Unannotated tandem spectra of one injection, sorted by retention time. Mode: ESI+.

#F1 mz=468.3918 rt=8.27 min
Mass               Relative intensity
=====================================
89.0628            77
133.0865           145
195.1255           20
283.1736           611
411.3136           30
451.3368           21
451.3599           138
468.3864           1000

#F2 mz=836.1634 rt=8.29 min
Mass               Relative intensity
=====================================
146.9866           32
184.0757           51
652.6022           759
653.6051           287
776.5929           1000
777.5940           635
801.6857           116
823.6600           64
823.6812           35
836.1596           131

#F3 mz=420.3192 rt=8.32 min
Mass               Relative intensity
=====================================
264.2665           134
284.9698           131
294.9974           125
313.0047           414
325.0432           843
355.0867           236
385.3538           172
403.1382           117
411.3127           403
420.3189           1000

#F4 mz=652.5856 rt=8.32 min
Mass               Relative intensity
=====================================
264.2683           45
297.2854           45
337.2806           55
339.2890           160
341.2983           34
353.3055           144
617.5454           1000
634.5994           124
635.5659           39

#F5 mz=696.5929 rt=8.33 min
Mass               Relative intensity
=====================================
293.2098           81
369.3499           966
381.3194           85
579.5289           100
581.5404           524
623.3808           72
643.5351           98
661.5531           95
679.4311           90
696.5919           1000

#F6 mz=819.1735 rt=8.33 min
Mass               Relative intensity
=====================================
184.0732           777
640.6002           222
765.5928           277
776.5952           266
777.5909           274
801.6842           724
802.6821           831
813.6826           855
814.6797           520
819.1683           1000

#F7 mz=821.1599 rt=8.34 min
Mass               Relative intensity
=====================================
184.0716           23
618.6121           38
619.6239           26
750.5223           20
762.5836           29
763.6056           20
791.6210           45
806.5878           24
809.6402           30
821.1550           1000

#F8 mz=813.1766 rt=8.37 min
Mass               Relative intensity
=====================================
184.0730           973
264.2680           355
614.6193           125
632.6339           439
633.6399           195
765.5916           66
794.6863           1000
795.6867           505
801.6822           164
802.6885           150

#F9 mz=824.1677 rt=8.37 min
Mass               Relative intensity
=====================================
184.0713           130
640.6010           640
641.5975           251
764.5918           1000
765.5896           504
809.6684           30
810.6426           33

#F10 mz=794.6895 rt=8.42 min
Mass               Relative intensity
=====================================
184.0736           179
264.2675           56
494.3905           63
495.4002           44
577.5101           32
605.5469           73
735.5319           62
735.6067           39
759.6470           41
794.6812           1000

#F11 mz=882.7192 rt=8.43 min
Mass               Relative intensity
=====================================
545.4513           172
547.4710           252
571.4783           59
573.5080           67
593.4605           84
599.4988           65
765.5838           56
824.6579           489
829.6827           73
847.6779           1000

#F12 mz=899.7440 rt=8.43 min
Mass               Relative intensity
=====================================
59.0635            35
694.6231           24
715.6068           21
716.6027           118
812.6116           43
839.6129           34
840.5931           289
864.6862           21
882.6769           29
899.7351           1000

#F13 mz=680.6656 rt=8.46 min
Mass               Relative intensity
=====================================
59.0632            128
381.2998           79
383.3151           193
407.3152           154
435.3469           39
551.3272           44
575.5026           173
604.6078           47
663.4510           152
680.6647           1000

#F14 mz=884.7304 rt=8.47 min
Mass               Relative intensity
=====================================
569.4543           65
571.4695           54
573.4884           47
595.4748           109
824.6661           57
826.6714           45
849.6970           1000

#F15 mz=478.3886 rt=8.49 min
Mass               Relative intensity
=====================================
88.1133            1000
478.3887           625

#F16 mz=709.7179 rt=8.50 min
Mass               Relative intensity
=====================================
59.0616            23
88.1131            287
236.2383           23
264.2698           26
604.5954           178
606.5959           30
608.3885           16
622.6140           104
664.4337           13
709.7158           1000

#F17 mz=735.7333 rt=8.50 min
Mass               Relative intensity
=====================================
59.0632            40
88.1121            196
184.0734           97
282.2789           30
339.2912           26
630.6233           181
636.6387           35
648.6152           26
700.6646           40
735.7329           1000

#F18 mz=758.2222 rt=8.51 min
Mass               Relative intensity
=====================================
147.0658           22
184.0733           24
221.0837           32
281.0510           200
341.0176           88
355.0695           57
415.0369           55
429.0880           106
503.1060           138
758.2217           1000

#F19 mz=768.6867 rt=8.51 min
Mass               Relative intensity
=====================================
88.1134            218
184.0737           74
310.3113           27
361.2746           17
495.4008           10
579.5356           11
627.5283           52
709.5092           14
709.5450           14
768.6836           1000

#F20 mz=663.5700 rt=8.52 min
Mass               Relative intensity
=====================================
277.2151           112
278.2859           95
295.2292           262
369.3519           1000
495.2695           191
551.3270           139
607.3942           214
645.6226           158
645.6517           98
663.5670           792

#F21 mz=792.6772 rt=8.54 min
Mass               Relative intensity
=====================================
184.0736           291
491.3732           298
493.3887           1000
495.3999           241
519.4053           562
577.5140           168
603.5246           294
603.5472           181
651.5359           130
733.5123           188

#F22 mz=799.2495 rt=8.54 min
Mass               Relative intensity
=====================================
184.0751           540
185.0714           78
521.4733           90
759.5684           118
759.5859           128
760.5928           79
760.6197           118
780.5600           100
782.5447           100
799.2542           1000

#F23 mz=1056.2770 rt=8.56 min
Mass               Relative intensity
=====================================
266.9984           13
281.0511           35
341.0181           44
355.0715           129
371.1008           160
429.0918           74
445.1196           118
503.1123           17
519.1434           20
1056.2732          1000

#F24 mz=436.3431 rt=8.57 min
Mass               Relative intensity
=====================================
71.0889            51
149.0211           391
167.0348           107
261.1420           37
279.1532           83
391.2809           437
391.3016           45
401.3508           31
419.1860           62
436.3394           1000

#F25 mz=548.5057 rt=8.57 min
Mass               Relative intensity
=====================================
57.0728            36
107.0491           257
133.0884           40
149.0589           512
163.1100           88
167.0664           109
167.0737           81
419.3513           1000
475.4124           967
531.4764           48

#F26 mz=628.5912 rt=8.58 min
Mass               Relative intensity
=====================================
313.2698           29
327.2909           163
341.3094           206
369.3446           36
383.3160           57
411.3484           33
593.5513           612
611.5677           56
628.5974           1000

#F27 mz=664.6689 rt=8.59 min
Mass               Relative intensity
=====================================
59.0624            88
278.2833           142
279.2889           199
280.2912           62
552.3170           58
628.6293           134
629.5304           410
646.6373           980
647.5396           117
664.6627           1000

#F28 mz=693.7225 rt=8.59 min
Mass               Relative intensity
=====================================
88.1135            44
262.2538           214
395.3557           45
396.3400           48
396.3610           44
612.6082           99
630.6168           1000
648.6267           385
658.5833           380
693.7284           160

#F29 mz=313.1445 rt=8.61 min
Mass               Relative intensity
=====================================
91.0556            722
149.0223           1000
181.0873           63
205.0872           366
239.0754           72
313.1456           180

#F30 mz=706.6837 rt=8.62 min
Mass               Relative intensity
=====================================
333.2771           169
385.3470           480
409.3255           212
411.3434           360
433.3310           227
547.4743           241
573.4862           181
671.5514           330
689.5645           271
706.6786           1000

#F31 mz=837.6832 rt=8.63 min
Mass               Relative intensity
=====================================
654.6132           111
778.6055           221
837.6766           1000

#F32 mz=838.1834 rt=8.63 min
Mass               Relative intensity
=====================================
654.6140           624
655.6192           236
778.6062           1000
779.6092           536
838.1790           217

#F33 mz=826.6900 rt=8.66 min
Mass               Relative intensity
=====================================
184.0732           505
598.4811           34
654.6129           141
778.6110           314
815.7006           1000
816.6984           51

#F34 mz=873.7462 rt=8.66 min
Mass               Relative intensity
=====================================
184.0728           185
786.6033           130
814.5745           42
815.6975           1000
838.6979           80

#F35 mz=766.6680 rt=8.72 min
Mass               Relative intensity
=====================================
88.1134            186
184.0743           22
467.3757           6
493.3747           6
493.3923           6
581.5427           7
582.4280           7
625.5200           8
766.6677           1000

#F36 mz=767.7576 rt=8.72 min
Mass               Relative intensity
=====================================
88.0781            44
88.1140            1000
89.1171            156
132.1402           264
184.0741           102
185.0801           51
369.3557           54
577.5243           90
708.5142           48
767.7676           145

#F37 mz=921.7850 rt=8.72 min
Mass               Relative intensity
=====================================
59.0632            147
756.5480           205
780.6285           253
836.6987           269
837.6625           243
839.6877           1000
859.6617           273
863.6642           164
886.7351           277
903.7422           252

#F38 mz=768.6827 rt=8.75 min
Mass               Relative intensity
=====================================
88.1124            148
89.1165            8
184.0721           68
282.2763           10
369.3536           8
467.3726           81
495.4036           79
579.5329           70
627.5349           39
768.6782           1000

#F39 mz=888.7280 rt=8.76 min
Mass               Relative intensity
=====================================
573.4814           34
574.4954           37
575.4974           46
597.4839           42
598.4896           36
599.4980           56
825.6940           37
835.7109           36
852.7192           33
853.7194           1000

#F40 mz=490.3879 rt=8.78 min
Mass               Relative intensity
=====================================
83.0840            76
100.1132           460
438.3207           100
490.3875           1000

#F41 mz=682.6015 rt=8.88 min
Mass               Relative intensity
=====================================
367.3353           172
383.3163           201
385.3468           410
409.3315           286
437.3708           52
523.4794           133
577.5136           162
664.6622           74
672.6252           80
682.6064           1000

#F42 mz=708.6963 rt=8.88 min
Mass               Relative intensity
=====================================
59.0638            148
409.3315           63
411.3470           150
435.3470           138
463.3812           32
491.4134           20
575.5029           135
603.5355           35
632.6315           49
708.6942           1000

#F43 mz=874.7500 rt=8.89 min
Mass               Relative intensity
=====================================
575.5043           179
577.5205           113
597.4905           114
599.5012           87
601.5175           123
691.6054           106
787.6104           220
815.5948           516
816.7024           94
839.7093           1000

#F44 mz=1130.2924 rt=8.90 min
Mass               Relative intensity
=====================================
267.0001           16
281.0519           32
341.0189           32
355.0712           113
371.1008           150
429.0897           76
445.1207           123
503.1142           18
519.1352           30
1130.2957          1000

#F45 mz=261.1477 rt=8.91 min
Mass               Relative intensity
=====================================
98.9788            1000
140.0046           165
158.9949           109
159.0163           109
159.0341           181
159.9940           145
160.0305           218
177.0654           153
220.1080           128
244.1621           90

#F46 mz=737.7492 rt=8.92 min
Mass               Relative intensity
=====================================
88.1132            314
264.2679           48
579.5320           14
614.6174           20
632.6310           235
650.6422           82
702.5798           26
737.7464           1000

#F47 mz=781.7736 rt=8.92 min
Mass               Relative intensity
=====================================
132.1375           1000
184.0694           80
598.4831           98
598.5548           58
722.4781           115
722.5040           58
728.5918           71
746.6226           120
764.6314           56
781.7743           754

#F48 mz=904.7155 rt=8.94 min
Mass               Relative intensity
=====================================
184.0727           74
293.2107           45
577.5176           120
605.4749           168
631.4910           212
869.7238           20
887.5737           10
887.7326           52
904.7264           1000

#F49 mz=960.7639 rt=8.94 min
Mass               Relative intensity
=====================================
309.2206           21
597.4830           26
599.5016           212
621.4847           44
623.5036           66
625.5218           40
645.4899           23
902.6929           23
925.7285           395
960.7557           1000

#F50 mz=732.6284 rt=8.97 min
Mass               Relative intensity
=====================================
161.1309           13
184.0746           61
301.2164           20
367.3381           12
369.3523           286
547.3234           22
549.4872           20
669.5694           24
714.6277           27
732.6227           1000

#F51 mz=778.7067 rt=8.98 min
Mass               Relative intensity
=====================================
221.0469           138
461.2903           76
467.4089           55
473.3283           252
547.4720           72
549.4811           47
725.6201           171
731.5855           49
743.6194           1000
761.6279           81

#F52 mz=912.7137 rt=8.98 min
Mass               Relative intensity
=====================================
549.4854           35
573.4841           33
575.5042           232
595.4708           62
597.4877           56
601.5184           76
621.4849           79
859.7243           32
877.7274           1000
895.7324           49

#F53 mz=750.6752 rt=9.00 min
Mass               Relative intensity
=====================================
88.1134            351
633.6329           12
709.3809           62
750.6742           1000

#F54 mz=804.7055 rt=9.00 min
Mass               Relative intensity
=====================================
88.1135            394
184.0735           630
493.4281           664
573.4813           405
575.5010           1000
601.5190           235
621.4830           498
745.4678           345
746.6056           206
787.6488           191

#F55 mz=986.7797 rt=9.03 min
Mass               Relative intensity
=====================================
88.1137            126
339.2862           84
621.4963           49
623.5026           199
625.5186           695
647.4960           98
649.5157           133
651.5303           59
669.4938           81
951.7426           1000

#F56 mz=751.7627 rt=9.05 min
Mass               Relative intensity
=====================================
88.1139            523
89.1175            42
264.2691           23
278.2871           19
634.6390           43
646.6434           165
652.6671           34
664.6660           63
716.6503           19
751.7627           1000

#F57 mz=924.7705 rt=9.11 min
Mass               Relative intensity
=====================================
309.2177           89
561.4877           112
563.5021           750
575.4980           66
587.5051           113
589.5128           145
865.6147           102
879.7501           60
889.7257           1000
907.7406           98

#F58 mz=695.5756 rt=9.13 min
Mass               Relative intensity
=====================================
147.1170           16
161.1325           18
215.1751           13
309.2357           20
327.2422           71
369.3511           429
580.5359           242
695.5773           1000

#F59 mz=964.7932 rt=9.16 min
Mass               Relative intensity
=====================================
599.5024           30
601.5194           190
602.5215           48
603.5292           72
627.5268           50
647.5009           110
649.5188           95
929.7557           1000
964.7911           827

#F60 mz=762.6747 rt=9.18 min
Mass               Relative intensity
=====================================
74.0981            137
184.0723           402
369.3547           37
465.3899           41
491.4089           28
519.4370           49
573.4838           27
680.6177           892
702.6069           55
762.6659           1000

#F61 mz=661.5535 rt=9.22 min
Mass               Relative intensity
=====================================
219.1720           53
243.2046           38
275.1998           63
292.2915           31
293.2126           189
369.3518           1000
640.6323           39
643.6163           42
643.6368           310
661.5516           384

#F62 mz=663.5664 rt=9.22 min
Mass               Relative intensity
=====================================
277.2193           138
295.2289           268
369.3499           1000
381.3193           88
383.3289           764
495.2653           222
551.3259           247
607.3994           215
646.6002           82
663.5687           323

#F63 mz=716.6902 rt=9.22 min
Mass               Relative intensity
=====================================
59.0637            214
609.2448           9
639.6039           10
699.5750           7
699.5936           7
716.6913           1000

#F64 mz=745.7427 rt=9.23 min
Mass               Relative intensity
=====================================
88.0793            32
88.1138            678
184.0727           47
383.3559           21
687.5602           106
745.7430           1000

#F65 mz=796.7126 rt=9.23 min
Mass               Relative intensity
=====================================
132.1111           54
132.1386           1000
184.0739           804
711.5720           74
737.5555           45
745.5018           76
745.5350           61
778.7186           93
779.6177           140
796.7170           579

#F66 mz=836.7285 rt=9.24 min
Mass               Relative intensity
=====================================
184.0728           70
523.4736           76
537.4480           217
549.4871           131
551.5110           68
563.4655           315
565.4799           69
591.4978           153
819.7086           91
836.7258           1000

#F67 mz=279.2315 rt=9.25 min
Mass               Relative intensity
=====================================
67.0568            80
81.0718            89
98.9766            1000
149.0232           523
158.9969           360
159.0326           851
201.0462           231
219.0542           208
219.0905           235
279.2335           483

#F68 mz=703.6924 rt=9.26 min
Mass               Relative intensity
=====================================
184.0733           425
640.6170           19
703.6927           1000

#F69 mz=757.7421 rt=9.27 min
Mass               Relative intensity
=====================================
100.1135           190
184.0723           277
337.2393           236
338.2452           210
397.2896           36
501.3895           42
669.5472           78
696.5901           62
697.5866           670
757.7392           1000

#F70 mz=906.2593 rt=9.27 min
Mass               Relative intensity
=====================================
207.0320           17
221.0839           44
281.0509           57
341.0175           66
355.0698           150
415.0352           14
429.0885           222
503.1082           22
889.2297           15
906.2578           1000

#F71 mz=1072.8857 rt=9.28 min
Mass               Relative intensity
=====================================
279.2284           77
367.3361           477
369.3505           1000
391.2850           218
413.2728           42
414.2715           40
647.5726           611
681.6360           52
682.6035           225
1072.8805          731

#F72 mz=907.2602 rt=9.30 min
Mass               Relative intensity
=====================================
184.0729           24
221.0838           28
281.0515           32
341.0180           36
342.0187           17
355.0700           81
356.0702           52
429.0897           97
430.0883           96
907.2585           1000

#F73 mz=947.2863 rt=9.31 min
Mass               Relative intensity
=====================================
59.0636            45
664.4980           40
689.5080           26
690.5094           36
883.7693           34
947.2847           1000

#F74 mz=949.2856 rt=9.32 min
Mass               Relative intensity
=====================================
59.0632            46
665.5072           11
667.5211           10
867.6803           31
889.5877           13
931.7347           11
931.7599           12
932.7693           13
946.7514           16
949.2833           1000

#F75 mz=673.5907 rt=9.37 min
Mass               Relative intensity
=====================================
147.1164           45
161.1314           43
305.2481           75
367.3343           165
369.3521           1000
673.5922           693

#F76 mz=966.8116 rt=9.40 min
Mass               Relative intensity
=====================================
577.5205           44
601.5206           48
603.5311           211
604.5319           44
605.5378           51
629.5483           65
649.5182           134
651.5413           53
931.7717           1000
966.8065           835

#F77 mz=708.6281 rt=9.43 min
Mass               Relative intensity
=====================================
295.2252           68
305.2484           38
367.3357           145
369.3483           1000
663.5687           41
673.5870           286
708.6264           572

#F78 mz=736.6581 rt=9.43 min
Mass               Relative intensity
=====================================
74.0982            73
369.3496           34
398.3834           33
431.2841           59
463.3747           80
551.5032           95
577.5185           49
701.5748           157
701.6403           40
736.6536           1000

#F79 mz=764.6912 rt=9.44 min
Mass               Relative intensity
=====================================
102.1283           110
184.0744           25
465.3917           57
493.4252           136
519.4386           47
521.4604           44
547.4716           116
575.5001           34
579.5347           114
764.6802           1000

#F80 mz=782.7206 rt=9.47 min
Mass               Relative intensity
=====================================
88.1129            272
184.0732           741
523.4689           37
551.5001           126
577.5287           45
599.4987           85
723.4935           123
747.6216           39
782.7097           1000

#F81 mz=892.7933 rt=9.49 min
Mass               Relative intensity
=====================================
573.4874           217
575.5050           93
579.5325           265
592.5001           96
593.5081           113
601.5176           261
603.5337           133
619.5201           112
857.7587           775
892.7868           1000

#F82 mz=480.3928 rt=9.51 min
Mass               Relative intensity
=====================================
88.1127            1000
89.1164            291
90.1165            41
207.0347           62
281.0497           72
372.9687           447
445.3686           226
463.3755           92
463.3922           31

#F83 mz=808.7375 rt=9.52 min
Mass               Relative intensity
=====================================
88.1131            247
184.0729           140
523.4733           52
549.4875           52
551.5039           77
577.5186           205
625.5195           89
749.5070           106
791.6632           30
808.7306           1000

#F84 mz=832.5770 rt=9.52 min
Mass               Relative intensity
=====================================
184.0740           111
185.0811           18
355.0777           22
575.5032           100
603.5402           18
649.5195           93
759.5695           36
773.5103           113
815.6844           60
832.5777           1000

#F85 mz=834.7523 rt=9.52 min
Mass               Relative intensity
=====================================
88.1137            342
184.0734           28
521.4536           18
547.4736           35
549.4870           42
575.5034           328
577.5193           37
603.5361           165
817.6913           28
834.7487           1000

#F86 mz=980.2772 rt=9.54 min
Mass               Relative intensity
=====================================
221.0840           47
281.0509           109
295.1037           19
341.0171           56
355.0702           109
415.0360           28
429.0888           162
503.1068           135
963.2494           22
980.2759           1000

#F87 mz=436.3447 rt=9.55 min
Mass               Relative intensity
=====================================
74.0954            40
88.1132            66
149.0255           747
167.0338           181
271.9592           154
375.9852           136
391.2831           554
419.3142           191
436.3391           1000

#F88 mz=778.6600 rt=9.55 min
Mass               Relative intensity
=====================================
193.0146           38
221.0485           186
461.2952           45
473.3287           295
713.5730           45
725.6161           101
743.6205           978
760.7477           62
761.6320           99
778.6616           1000

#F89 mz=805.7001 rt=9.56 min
Mass               Relative intensity
=====================================
59.0638            77
184.0710           21
501.3847           8
549.3911           16
577.5071           8
599.4889           11
622.4905           11
805.6946           1000

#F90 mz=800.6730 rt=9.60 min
Mass               Relative intensity
=====================================
161.1319           27
184.0733           63
501.3933           105
527.4103           134
577.5182           412
800.6712           1000

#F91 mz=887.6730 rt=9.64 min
Mass               Relative intensity
=====================================
88.1136            820
574.4890           132
575.5008           587
576.5044           1000
599.5046           145
600.5035           398
601.5214           202
602.5174           351
786.6038           168
870.7275           327

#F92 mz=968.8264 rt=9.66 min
Mass               Relative intensity
=====================================
603.5312           47
605.5482           189
607.5536           43
623.5009           76
631.5655           213
649.5160           123
651.5348           132
881.7198           68
933.7881           1000
951.7425           49

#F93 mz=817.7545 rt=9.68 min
Mass               Relative intensity
=====================================
518.4282           380
519.4403           493
520.4436           838
521.4568           463
522.4589           1000
546.4594           328
572.4751           351
574.4908           305
600.5061           785
800.6829           751

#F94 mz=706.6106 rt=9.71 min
Mass               Relative intensity
=====================================
147.1190           35
161.1325           53
184.0742           55
303.2322           65
321.2401           48
367.3309           129
369.3522           1000
385.3435           60
671.5698           34
706.6095           353

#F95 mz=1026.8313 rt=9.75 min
Mass               Relative intensity
=====================================
88.1140            40
307.3007           18
429.3722           491
430.3799           87
445.3670           229
446.3762           60
517.4824           15
1026.8296          1000

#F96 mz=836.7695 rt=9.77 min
Mass               Relative intensity
=====================================
88.1137            326
523.4744           16
549.4846           78
551.5023           26
563.4699           11
575.5022           11
577.5194           246
605.5494           28
836.7658           1000

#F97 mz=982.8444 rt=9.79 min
Mass               Relative intensity
=====================================
88.1133            78
446.3633           44
897.6784           68
897.7101           91
900.7120           457
905.7628           55
924.7147           142
947.8178           34
965.7448           36
982.8315           1000

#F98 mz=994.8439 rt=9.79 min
Mass               Relative intensity
=====================================
369.1342           220
429.3727           621
633.5877           358
647.5088           183
649.5215           664
673.5264           248
675.5253           240
907.7278           412
959.8050           1000
977.7722           225

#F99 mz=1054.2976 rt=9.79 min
Mass               Relative intensity
=====================================
221.0839           51
281.0509           90
341.0175           34
355.0695           193
415.0369           23
429.0876           112
503.1066           92
577.1247           25
1037.2678          33
1054.2920          1000

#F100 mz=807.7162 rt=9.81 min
Mass               Relative intensity
=====================================
59.0626            102
184.0723           85
537.4705           14
575.4970           14
624.4967           15
624.5705           13
748.5772           35
790.6853           14
797.6639           52
807.7119           1000

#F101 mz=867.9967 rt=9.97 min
Mass               Relative intensity
=====================================
116.1442           363
523.4597           557
547.4741           466
577.5164           266
578.5150           532
579.5211           426
593.5165           323
594.5172           262
832.6560           255
850.7466           1000

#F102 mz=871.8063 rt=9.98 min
Mass               Relative intensity
=====================================
572.4747           249
573.4857           635
574.4883           894
575.5009           522
576.5040           784
597.4859           445
598.4888           758
599.5018           302
600.5041           574
854.7275           1000

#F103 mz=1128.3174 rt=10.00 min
Mass               Relative intensity
=====================================
221.0839           45
281.0509           57
295.1031           22
341.0173           34
355.0698           142
369.1217           15
429.0881           157
503.1066           52
1111.2863          43
1128.3104          1000

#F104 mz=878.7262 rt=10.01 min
Mass               Relative intensity
=====================================
102.1287           142
184.0732           30
575.4881           9
577.5126           17
579.5207           8
604.5316           6
605.5449           11
791.6301           6
861.7001           10
878.7137           1000

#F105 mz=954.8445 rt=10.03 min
Mass               Relative intensity
=====================================
74.0982            12
88.1144            12
100.1128           11
102.1285           236
355.0711           20
356.0700           14
371.1025           15
373.0939           11
937.7405           16
954.8415           1000

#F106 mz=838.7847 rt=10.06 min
Mass               Relative intensity
=====================================
88.1131            239
184.0723           31
547.4728           26
551.5056           42
565.4901           35
761.5016           88
773.5443           33
779.5922           26
791.5394           28
838.7762           1000

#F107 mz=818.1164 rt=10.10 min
Mass               Relative intensity
=====================================
184.0776           980
185.0733           370
520.5362           124
577.5390           131
800.7990           1000

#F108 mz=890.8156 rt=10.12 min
Mass               Relative intensity
=====================================
88.1137            227
575.5021           31
577.5191           164
579.5338           74
603.5313           42
605.5521           12
617.5136           15
873.7474           46
890.8084           1000

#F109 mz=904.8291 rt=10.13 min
Mass               Relative intensity
=====================================
74.0986            35
88.1143            17
102.1286           177
184.0739           17
603.5345           34
605.5452           30
622.4806           14
648.6317           12
887.7284           14
904.8246           1000

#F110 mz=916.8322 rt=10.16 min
Mass               Relative intensity
=====================================
88.1137            220
601.5154           16
603.5324           67
605.5477           172
617.5146           8
899.7625           32
916.8261           1000

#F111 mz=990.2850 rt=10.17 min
Mass               Relative intensity
=====================================
281.0417           453
355.0701           1000
356.0703           510
371.1162           289
372.1002           406
429.0917           664
903.7526           361
931.6528           275
954.9568           279
990.2911           567

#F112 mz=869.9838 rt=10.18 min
Mass               Relative intensity
=====================================
184.0750           152
265.2735           161
535.4789           80
549.4927           81
575.5126           69
576.5118           62
595.5167           84
596.5142           63
782.5719           1000
852.7145           251

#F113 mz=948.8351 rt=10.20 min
Mass               Relative intensity
=====================================
339.2861           113
575.5014           455
601.5175           1000
603.5340           146
625.5181           286
627.5330           538
649.5186           480
651.5350           531
675.5336           359
931.7728           768

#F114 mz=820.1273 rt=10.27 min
Mass               Relative intensity
=====================================
521.4590           679
522.4625           480
523.4726           1000
547.4606           477
547.4720           750
549.4803           506
575.5085           448
577.5184           448
603.5195           344
784.8000           653

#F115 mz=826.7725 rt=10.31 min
Mass               Relative intensity
=====================================
523.4714           70
525.4756           85
526.4815           117
549.4853           58
551.4942           154
552.4964           209
553.5071           106
580.5288           90
581.5278           103
826.7694           1000

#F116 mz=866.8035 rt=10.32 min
Mass               Relative intensity
=====================================
59.0630            14
74.0988            12
88.1145            107
184.0748           56
551.4743           25
551.5011           62
551.5108           37
564.4973           38
765.6343           10
866.8001           1000

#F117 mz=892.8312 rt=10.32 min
Mass               Relative intensity
=====================================
59.0638            9
88.1134            216
575.3890           9
577.5161           37
579.5492           15
612.6201           11
827.6556           19
827.6805           10
857.7284           10
892.8273           1000

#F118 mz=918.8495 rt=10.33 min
Mass               Relative intensity
=====================================
88.1137            438
603.5369           15
612.8871           20
613.8911           316
614.8952           193
918.8449           1000

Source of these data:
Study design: Mice fed a 5% ethanol diet for 10 days were injected with adenovirus expressing shRNA against Bmal1 or a control shRNA (Lacz) to test how Bmal1 knockdown affects liver metabolism. Liver tissue from each group was pooled. Pooled plasma, lipid standards and pooled experiment samples served as QC and standards.
Method: positive mode
Run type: pooled QC
Project: Metabolomics Workbench ST000674 - GNPS - Bmal1-ethanol based diet and liver injury
